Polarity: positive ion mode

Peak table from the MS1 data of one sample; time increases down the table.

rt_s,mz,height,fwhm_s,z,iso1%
635,881.753,1.8e4,3,1,54
635,361.235,1.7e4,3,-,-
635,907.768,1.2e4,3,1,56
635,642.578,1.1e4,3,1,38
635,359.240,1.1e4,3,1,19
635,236.070,9.5e3,2,-,-
635,326.875,8.9e3,3,1,13
635,301.075,6.1e3,5,-,-
635,441.296,5.7e3,2,-,-
635,447.905,5.4e3,2,-,-
635,668.593,5.2e3,4,-,-
635,625.391,4.3e4,3,1,28
635,147.103,3.6e4,1,-,-
635,158.965,3.0e4,4,-,-
635,106.059,2.3e4,1,-,-
635,669.417,2.2e4,2,1,32
635,121.966,1.1e4,1,-,-
635,713.443,1.0e4,2,1,33
635,421.208,7.1e3,2,-,-
635,254.141,5.6e3,3,-,-
635,123.963,5.4e3,1,-,-
635,425.214,4.5e3,2,-,-
636,226.952,6.0e4,3,-,-
636,825.552,4.4e4,2,-,-
636,362.925,3.8e4,2,-,-
636,498.900,2.8e4,1,-,-
636,566.889,2.8e4,1,-,-
636,702.861,2.6e4,1,-,-
636,634.876,2.4e4,1,-,-
636,165.112,2.2e4,3,-,-
636,770.852,2.0e4,1,-,-
636,838.837,1.5e4,1,-,-
636,918.538,1.2e4,1,-,-
636,620.435,1.2e4,2,-,-
636,148.087,1.0e4,4,-,-
636,802.538,9.6e3,1,-,-
636,523.856,8.8e3,2,-,-
636,189.114,7.8e3,16,-,-
636,206.139,6.1e3,1,-,-
636,867.536,5.9e3,1,-,-
636,207.124,5.0e3,6,-,-
636,294.938,5.0e3,2,-,-
636,708.493,4.8e3,1,-,-
636,190.107,4.4e3,8,-,-
636,725.554,6.2e4,1,-,-
636,230.141,6.1e4,4,-,-
636,832.577,5.9e4,2,-,-
636,349.184,5.8e4,2,1,12
636,766.577,3.8e4,2,-,-
636,261.130,3.5e4,3,-,-
636,305.157,3.2e4,2,1,12
636,723.492,3.2e4,2,-,-
636,432.167,2.8e4,1,-,-
636,818.601,2.3e4,2,1,41
636,393.209,2.2e4,1,-,-
636,437.235,2.2e4,1,-,-
636,291.888,1.2e4,2,-,-
636,749.511,1.1e4,2,-,-
636,306.892,9.8e3,4,-,-
636,742.568,9.4e3,2,-,-
636,163.098,9.4e3,7,-,-
636,740.565,9.4e3,2,-,-
636,213.111,4.8e3,3,-,-
636,786.887,5.4e4,2,-,-
636,844.535,5.3e4,1,1,34
636,494.810,5.2e4,2,1,14
636,794.597,4.8e4,2,1,29
636,806.568,4.4e4,2,1,36
636,761.083,4.0e4,1,-,-
636,344.877,3.5e4,1,-,-
636,792.566,3.1e4,2,2,79
636,309.088,2.6e4,1,-,-
636,474.833,2.3e4,1,-,-
636,763.608,2.3e4,2,-,-
636,870.548,1.9e4,1,-,-
636,492.813,1.5e4,2,-,-
636,896.542,1.2e4,1,-,-
636,311.086,1.1e4,1,-,-
636,328.896,9.5e3,1,-,-
636,828.539,7.9e3,2,1,57
636,504.344,6.1e4,2,1,26
636,506.359,5.7e4,2,1,22
636,744.581,5.5e4,2,-,-
636,413.783,5.2e4,2,2,38
636,426.318,4.6e4,2,2,54
636,779.561,4.2e4,1,2,73
636,273.917,3.7e4,2,-,-
636,464.747,3.5e4,2,2,53
636,386.762,3.4e4,2,2,40
636,372.270,3.4e4,2,2,44
636,371.264,3.3e4,2,2,45
636,232.927,3.2e4,2,-,-
636,776.555,3.0e4,2,1,33
636,391.780,2.9e4,2,2,53
636,184.072,2.7e4,2,-,-
636,198.941,2.7e4,1,-,-
636,321.210,2.6e4,2,1,14
636,702.541,2.5e4,2,-,-
636,395.759,2.5e4,2,2,49
636,362.237,2.3e4,2,-,-
